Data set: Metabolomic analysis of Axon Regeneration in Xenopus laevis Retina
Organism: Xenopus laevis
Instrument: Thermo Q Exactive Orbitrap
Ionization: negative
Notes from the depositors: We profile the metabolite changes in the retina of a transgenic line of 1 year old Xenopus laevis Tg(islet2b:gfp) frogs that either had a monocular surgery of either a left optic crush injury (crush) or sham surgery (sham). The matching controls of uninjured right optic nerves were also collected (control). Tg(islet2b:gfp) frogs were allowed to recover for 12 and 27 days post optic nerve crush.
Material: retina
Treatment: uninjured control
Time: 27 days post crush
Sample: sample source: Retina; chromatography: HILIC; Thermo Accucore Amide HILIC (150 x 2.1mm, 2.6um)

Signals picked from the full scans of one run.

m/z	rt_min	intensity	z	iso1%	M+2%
155.8648	13.55	1.9e4	-	-	-
169.8328	13.55	1.9e4	-	-	-
125.8992	13.55	1.7e4	-	-	-
423.2075	13.55	1.5e4	1	27	38
118.0036	13.55	1.5e4	-	-	-
116.0028	13.55	1.4e4	-	-	-
125.8981	13.55	1.4e4	-	-	-
293.0895	13.55	1.4e4	1	14	-
136.8610	13.55	1.4e4	-	-	-
284.0811	13.55	1.3e4	1	17	-
270.0654	13.55	1.3e4	-	-	-
169.8628	13.55	1.3e4	-	-	-
140.9118	13.55	1.3e4	-	-	-
252.1088	13.55	1.3e4	-	-	-
177.8441	13.55	1.2e4	-	-	-
179.8917	13.55	1.1e4	-	-	-
246.1248	13.55	1.1e4	-	-	-
68.9944	13.55	1.0e4	-	-	-
307.9903	13.55	1.0e4	-	-	-
248.9733	13.55	1.0e4	-	-	-
161.8414	13.55	1.0e4	-	-	-
159.8443	13.55	9.8e3	-	-	-
179.8413	13.55	8.9e3	-	-	-
164.8991	13.55	8.7e3	-	-	-
142.9089	13.55	8.6e3	-	-	-
117.9999	13.55	8.6e3	-	-	-
259.8165	13.55	8.5e3	-	-	-
328.1282	13.55	8.3e3	-	-	-
197.0380	13.55	8.2e3	-	-	-
240.0047	13.55	8.2e3	-	-	-
186.1031	13.57	1.0e5	-	-	-
136.8907	13.57	4.4e4	-	-	-
155.8733	13.57	1.4e4	-	-	-
168.9119	13.57	1.3e4	-	-	-
201.1223	13.57	1.1e4	-	-	-
160.8411	13.59	5.6e4	-	-	-
82.9529	13.62	2.7e5	-	-	-
164.8359	13.66	8.6e3	-	-	-
80.9736	13.67	1.8e5	-	-	-
84.9499	13.67	1.2e5	-	-	-
132.8668	13.67	7.6e4	-	-	-
105.0181	13.67	6.7e4	-	-	-
162.8382	13.67	4.4e4	-	-	-
136.8907	13.67	4.0e4	-	-	-
144.9225	13.67	3.6e4	-	-	-
134.8650	13.67	3.3e4	-	-	-
128.9585	13.67	1.9e4	-	-	-
107.9927	13.67	1.1e4	-	-	-
92.9268	13.67	1.1e4	-	-	-
195.8056	13.67	9.4e3	-	-	-
102.9556	13.67	8.6e3	-	-	-
156.0557	13.67	8.6e3	-	-	-
211.9730	13.67	8.4e3	-	-	-
194.9881	13.71	9.2e3	-	-	-
198.8080	13.72	2.5e4	-	-	-
128.9586	13.72	9.2e3	-	-	-
132.8668	13.81	9.1e4	-	-	-
82.9528	13.81	7.6e4	-	-	-
162.8382	13.81	4.7e4	-	-	-
193.8151	13.81	4.3e4	-	-	-
119.0339	13.81	1.5e4	-	-	-
164.8354	13.81	1.4e4	-	-	-
248.9605	13.81	1.1e4	-	-	-
136.8609	13.81	1.1e4	-	-	-
421.2269	13.81	8.2e3	-	-	-
201.8016	13.90	1.2e5	-	-	-
132.8668	13.90	1.1e5	-	-	-
256.0496	13.90	8.7e4	-	-	-
255.8222	13.90	7.9e4	-	-	-
257.8193	13.90	7.6e4	-	-	-
193.8151	13.90	5.4e4	-	-	-
134.8650	13.90	4.5e4	-	-	-
221.8521	13.90	4.1e4	-	-	-
160.8411	13.90	3.8e4	-	-	-
219.8550	13.90	3.5e4	-	-	-
180.9724	13.90	3.5e4	-	-	-
123.9010	13.90	3.5e4	-	-	-
205.8393	13.90	3.3e4	-	-	-
207.8364	13.90	3.1e4	-	-	-
259.8164	13.90	2.9e4	-	-	-
136.8621	13.90	2.8e4	-	-	-
119.0339	13.90	2.4e4	-	-	-
128.9586	13.90	2.2e4	-	-	-
159.8443	13.90	2.1e4	-	-	-
127.0002	13.90	2.0e4	-	-	-
161.8414	13.90	1.9e4	-	-	-
421.2270	13.90	1.5e4	1	16	-
248.9605	13.90	1.4e4	-	-	-
119.9459	13.90	1.3e4	-	-	-
223.8492	13.90	1.3e4	-	-	-
102.9556	13.90	1.3e4	-	-	-
167.9310	13.90	1.2e4	-	-	-
162.8416	13.90	1.2e4	-	-	-
164.8359	13.90	1.1e4	-	-	-
186.1030	13.90	1.1e4	-	-	-
142.9089	13.90	1.1e4	-	-	-
194.9881	13.90	9.1e3	-	-	-
262.9763	13.90	8.7e3	-	-	-
208.0643	13.92	2.2e5	1	10	30
82.9529	13.92	1.9e5	-	-	-
80.9736	13.92	1.5e5	-	-	-
105.0182	13.92	9.6e4	-	-	-
134.8639	13.92	6.7e4	-	-	-
84.9499	13.92	6.3e4	-	-	-
82.9706	13.92	5.7e4	-	-	-
218.0932	13.92	5.3e4	1	11	-
235.0835	13.92	4.1e4	-	-	-
92.0058	13.92	3.2e4	-	-	-
258.0467	13.92	2.9e4	1	11	-
92.9268	13.92	2.1e4	-	-	-
381.1603	13.92	1.8e4	-	-	-
93.0067	13.92	1.3e4	-	-	-
94.9239	13.92	1.2e4	-	-	-
148.0065	13.92	1.2e4	-	-	-
144.9225	13.92	1.1e4	-	-	-
107.9927	13.92	1.1e4	-	-	-
94.9893	13.92	1.1e4	-	-	-
136.8609	13.92	1.0e4	-	-	-
116.9274	13.92	1.0e4	-	-	-
200.1188	13.92	9.5e3	-	-	-
116.0028	13.92	8.5e3	-	-	-
132.8668	14.00	1.9e5	-	-	-
82.9528	14.00	1.5e5	-	-	-
256.0495	14.00	1.3e5	1	12	32
134.8639	14.00	1.2e5	-	-	-
80.9736	14.00	1.1e5	-	-	-
134.8648	14.00	7.6e4	-	-	-
134.8936	14.00	6.7e4	-	-	-
257.8192	14.00	6.2e4	-	-	-
193.8150	14.00	5.8e4	-	-	-
255.8221	14.00	5.4e4	-	-	-
123.9010	14.00	5.4e4	-	-	-
219.8550	14.00	4.2e4	-	-	-
221.8521	14.00	4.0e4	-	-	-
160.8411	14.00	3.6e4	-	-	-
381.1603	14.00	3.5e4	1	17	31
180.9724	14.00	3.1e4	-	-	-
207.8363	14.00	2.8e4	-	-	-
205.8392	14.00	2.8e4	-	-	-
188.8969	14.00	2.6e4	-	-	-
125.8992	14.00	2.3e4	-	-	-
119.0339	14.00	2.3e4	-	-	-
127.0002	14.00	2.2e4	-	-	-
148.0064	14.00	2.0e4	-	-	-
140.9118	14.00	2.0e4	-	-	-
135.9700	14.00	2.0e4	-	-	-
159.8443	14.00	2.0e4	-	-	-
144.9225	14.00	2.0e4	-	-	-
214.1346	14.00	1.8e4	-	-	-
190.8940	14.00	1.8e4	-	-	-
116.9274	14.00	1.7e4	-	-	-
125.8981	14.00	1.7e4	-	-	-
248.9605	14.00	1.7e4	-	-	-
421.2269	14.00	1.6e4	-	-	-
161.8414	14.00	1.6e4	-	-	-
169.8328	14.00	1.6e4	-	-	-
119.9459	14.00	1.6e4	-	-	-
158.9902	14.00	1.5e4	-	-	-
200.1188	14.00	1.5e4	-	-	-
167.9309	14.00	1.4e4	-	-	-
182.0219	14.00	1.4e4	-	-	-
142.9088	14.00	1.4e4	-	-	-
102.9556	14.00	1.4e4	-	-	-
162.8416	14.00	1.4e4	-	-	-
166.9148	14.00	1.3e4	-	-	-
155.8733	14.00	1.3e4	-	-	-
116.0028	14.00	1.2e4	-	-	-
203.7986	14.00	1.1e4	-	-	-
209.8334	14.00	1.1e4	-	-	-
280.0703	14.00	1.1e4	-	-	-
153.8677	14.00	9.8e3	-	-	-
250.1116	14.00	9.2e3	-	-	-
168.9118	14.00	8.6e3	-	-	-
138.8591	14.00	8.5e3	-	-	-
278.0732	14.00	8.4e3	-	-	-
146.9650	14.00	8.1e3	-	-	-
256.9943	14.00	8.1e3	-	-	-
160.8417	14.04	8.3e3	-	-	-
82.9706	14.06	4.1e4	-	-	-
80.9736	14.09	2.0e5	-	-	-
162.8380	14.09	4.1e4	-	-	-
136.8906	14.09	3.1e4	-	-	-
188.8969	14.09	2.9e4	-	-	-
196.8108	14.09	2.7e4	-	-	-
186.1030	14.09	2.5e4	-	-	-
92.9268	14.09	1.9e4	-	-	-
105.9592	14.09	1.7e4	-	-	-
107.9927	14.09	1.7e4	-	-	-
94.9238	14.09	1.0e4	-	-	-
135.9699	14.11	1.5e4	-	-	-
135.8937	14.13	1.2e4	-	-	-
164.8350	14.13	8.8e3	-	-	-
158.9902	14.14	5.2e4	-	-	-
150.8886	14.14	1.8e4	-	-	-
84.9499	14.16	1.6e5	-	-	-
105.0181	14.16	1.5e5	-	-	-
82.9706	14.16	1.2e5	-	-	-
198.8079	14.16	7.3e4	-	-	-
162.9816	14.16	5.7e4	-	-	-
391.1893	14.16	5.7e4	1	24	-
212.9788	14.16	4.8e4	1	6	-
219.8550	14.16	4.8e4	-	-	-
221.8522	14.16	3.6e4	-	-	-
336.0781	14.16	3.3e4	1	17	-
244.9854	14.16	3.3e4	-	-	-
172.0906	14.16	2.8e4	-	-	-
178.9766	14.16	2.7e4	-	-	-
105.9593	14.16	2.5e4	-	-	-
179.8916	14.16	2.4e4	-	-	-
260.1406	14.16	2.3e4	-	-	-
197.8025	14.16	2.2e4	-	-	-
107.9927	14.16	2.1e4	-	-	-
189.9206	14.16	2.1e4	-	-	-
92.9268	14.16	1.9e4	-	-	-
197.8121	14.16	1.9e4	-	-	-
132.8991	14.16	1.6e4	-	-	-
262.9762	14.16	1.4e4	-	-	-
195.8057	14.16	1.3e4	-	-	-
438.2435	14.16	1.1e4	1	24	-
94.9238	14.16	1.1e4	-	-	-
128.9319	14.16	1.0e4	-	-	-
436.0718	14.16	9.3e3	-	-	-
219.0905	14.16	9.3e3	-	-	-
88.0027	14.16	9.2e3	-	-	-
418.0811	14.16	8.8e3	-	-	-
294.9824	14.16	8.3e3	-	-	-
132.9224	14.18	1.6e4	-	-	-
182.9879	14.18	1.5e4	-	-	-
135.0190	14.18	1.2e4	-	-	-
214.1346	14.20	1.7e5	-	-	-
132.8668	14.20	1.0e5	-	-	-
135.9700	14.20	2.6e4	-	-	-
156.0558	14.20	2.4e4	-	-	-
386.0749	14.20	2.1e4	1	17	-
194.9881	14.20	1.6e4	-	-	-
594.3225	14.20	1.5e4	1	26	-
498.2801	14.20	1.1e4	1	23	-
168.9887	14.20	9.9e3	-	-	-
352.0729	14.20	9.5e3	-	-	-
131.9892	14.20	8.6e3	-	-	-
186.1031	14.21	1.6e5	1	11	-
200.1188	14.21	1.4e5	-	-	-
158.9902	14.21	5.9e4	-	-	-
228.9939	14.21	3.1e4	-	-	-
91.0009	14.21	1.7e4	-	-	-
91.0010	14.21	1.6e4	-	-	-
68.9944	14.21	1.5e4	-	-	-
144.9909	14.21	1.4e4	-	-	-
99.9246	14.21	1.2e4	-	-	-
208.0590	14.21	1.2e4	-	-	-
251.1151	14.21	9.8e3	-	-	-
300.0315	14.21	9.7e3	-	-	-
169.8344	14.21	9.0e3	-	-	-
113.9878	14.23	1.8e4	-	-	-
344.9792	14.23	1.0e4	-	-	-
118.0036	14.25	2.0e4	-	-	-
384.1608	14.25	1.6e4	-	-	-
238.0930	14.25	1.5e4	1	12	-
121.0033	14.25	1.2e4	-	-	-
422.2304	14.25	8.5e3	-	-	-
84.9499	14.27	1.7e5	-	-	-
134.8639	14.27	1.1e5	-	-	-
94.9893	14.27	1.8e4	-	-	-
150.8886	14.27	1.6e4	-	-	-
102.9556	14.27	1.2e4	-	-	-
94.9239	14.27	1.1e4	-	-	-
134.8641	14.30	2.6e5	-	-	-
193.8151	14.30	2.2e5	-	-	-
136.8621	14.30	1.1e5	-	-	-
219.8550	14.30	1.1e5	-	-	-
221.8521	14.30	1.1e5	-	-	-
123.9010	14.30	1.1e5	-	-	-
116.9274	14.30	1.1e5	-	-	-
135.8938	14.30	1.1e5	1	4	33
257.8193	14.30	1.1e5	-	-	-
153.8677	14.30	1.1e5	-	-	-
255.8222	14.30	1.0e5	-	-	-
162.8381	14.30	9.8e4	-	-	-
160.8411	14.30	9.5e4	-	-	-
167.8360	14.30	9.3e4	-	-	-
148.0065	14.30	9.0e4	1	4	-
205.8393	14.30	8.6e4	-	-	-
115.9196	14.30	8.2e4	-	-	-
173.0844	14.30	8.0e4	1	10	-
207.8364	14.30	7.7e4	-	-	-
169.8328	14.30	7.6e4	-	-	-
250.1117	14.30	7.2e4	-	-	-
307.9903	14.30	7.2e4	1	7	32
155.8648	14.30	6.8e4	-	-	-
222.0801	14.30	6.5e4	1	12	36
236.0959	14.30	6.2e4	1	13	-
421.2270	14.30	5.9e4	-	-	-
188.8970	14.30	5.8e4	-	-	-
125.8992	14.30	5.5e4	1	12	31
166.9148	14.30	5.5e4	-	-	-
172.0911	14.30	5.2e4	-	-	-
231.0708	14.30	5.0e4	1	11	-
128.9586	14.30	4.8e4	-	-	-
116.0028	14.30	4.3e4	-	-	-
119.0339	14.30	4.2e4	-	-	-
182.0220	14.30	4.2e4	-	-	-
174.0940	14.30	4.1e4	-	-	-
136.8609	14.30	4.1e4	-	-	-
125.8981	14.30	4.0e4	1	17	43
280.0702	14.30	3.8e4	-	-	-
172.0837	14.30	3.8e4	-	-	-
180.9724	14.30	3.7e4	-	-	-
168.9119	14.30	3.7e4	-	-	-
345.1836	14.30	3.6e4	-	-	-
287.0845	14.30	3.6e4	-	-	-
298.0966	14.30	3.6e4	-	-	-
169.8628	14.30	3.4e4	-	-	-
190.8940	14.30	3.4e4	-	-	-
156.0559	14.30	3.3e4	1	11	-
171.8313	14.30	3.3e4	-	-	-
259.8164	14.30	3.2e4	-	-	-
223.8493	14.30	3.2e4	-	-	-
140.9118	14.30	3.2e4	-	-	-
278.0732	14.30	3.2e4	-	-	-
206.0124	14.30	3.1e4	-	-	-
164.8353	14.30	3.1e4	-	-	-
232.1090	14.30	3.1e4	1	17	-
155.8733	14.30	3.0e4	-	-	-
110.9989	14.30	2.9e4	-	-	-
127.0002	14.30	2.7e4	-	-	-
117.9999	14.30	2.7e4	-	-	-
423.2075	14.30	2.7e4	1	22	25
145.9227	14.30	2.7e4	-	-	-
215.1380	14.30	2.6e4	-	-	-
270.0654	14.30	2.6e4	-	-	-
240.0047	14.30	2.6e4	-	-	-
209.0613	14.30	2.6e4	-	-	-
284.0810	14.30	2.5e4	-	-	-
153.9913	14.30	2.5e4	-	-	-
293.0895	14.30	2.5e4	-	-	-
162.9021	14.30	2.4e4	-	-	-
142.9088	14.30	2.4e4	-	-	-
119.9459	14.30	2.4e4	-	-	-
246.1248	14.30	2.3e4	1	12	-
158.9382	14.30	2.3e4	-	-	-
211.9730	14.30	2.3e4	-	-	-
199.0350	14.30	2.3e4	-	-	-
129.9748	14.30	2.3e4	-	-	-
197.0380	14.30	2.3e4	-	-	-
252.1088	14.30	2.2e4	1	19	-
209.8334	14.30	2.2e4	-	-	-
248.9606	14.30	2.1e4	-	-	-
159.8444	14.30	2.1e4	-	-	-
189.9206	14.30	2.1e4	-	-	-
164.8991	14.30	2.1e4	-	-	-
177.8441	14.30	2.0e4	-	-	-
325.1845	14.30	1.9e4	1	19	-
138.8591	14.30	1.9e4	-	-	-
161.8414	14.30	1.9e4	-	-	-
242.0017	14.30	1.8e4	-	-	-
126.9348	14.30	1.8e4	-	-	-
213.9701	14.30	1.8e4	-	-	-
167.9311	14.30	1.7e4	-	-	-
282.0674	14.30	1.7e4	-	-	-
230.0072	14.30	1.7e4	-	-	-
70.9448	14.30	1.7e4	-	-	-
318.0190	14.30	1.7e4	-	-	-
172.8418	14.30	1.7e4	-	-	-
146.9650	14.30	1.6e4	-	-	-
171.8598	14.30	1.6e4	-	-	-
201.1222	14.30	1.6e4	-	-	-
172.0926	14.30	1.6e4	-	-	-
265.1481	14.30	1.6e4	-	-	-
248.9733	14.30	1.6e4	-	-	-
184.0190	14.30	1.5e4	-	-	-
174.8389	14.30	1.5e4	-	-	-
409.1917	14.30	1.5e4	-	-	-
142.9281	14.30	1.5e4	-	-	-
118.9297	14.30	1.4e4	-	-	-
117.9276	14.30	1.4e4	-	-	-
115.0026	14.30	1.4e4	-	-	-
311.1689	14.30	1.4e4	1	19	-
298.9432	14.30	1.3e4	-	-	-
154.8679	14.30	1.3e4	-	-	-
163.9879	14.30	1.3e4	-	-	-
256.9943	14.30	1.3e4	-	-	-
145.9489	14.30	1.2e4	-	-	-
395.1759	14.30	1.2e4	-	-	-
211.0583	14.30	1.2e4	-	-	-
171.8299	14.30	1.2e4	-	-	-
277.1307	14.30	1.2e4	-	-	-
157.8618	14.30	1.2e4	-	-	-
146.0313	14.30	1.2e4	-	-	-
144.0343	14.30	1.1e4	-	-	-
173.8283	14.30	1.1e4	-	-	-
328.1281	14.30	1.1e4	-	-	-
257.0466	14.30	1.1e4	-	-	-
300.0933	14.30	1.1e4	-	-	-
170.9435	14.30	1.0e4	-	-	-
72.9418	14.30	1.0e4	-	-	-
316.9481	14.30	9.9e3	-	-	-
263.1152	14.30	9.8e3	-	-	-
201.0321	14.30	9.7e3	-	-	-
321.1029	14.30	9.6e3	-	-	-
192.0194	14.30	9.6e3	-	-	-
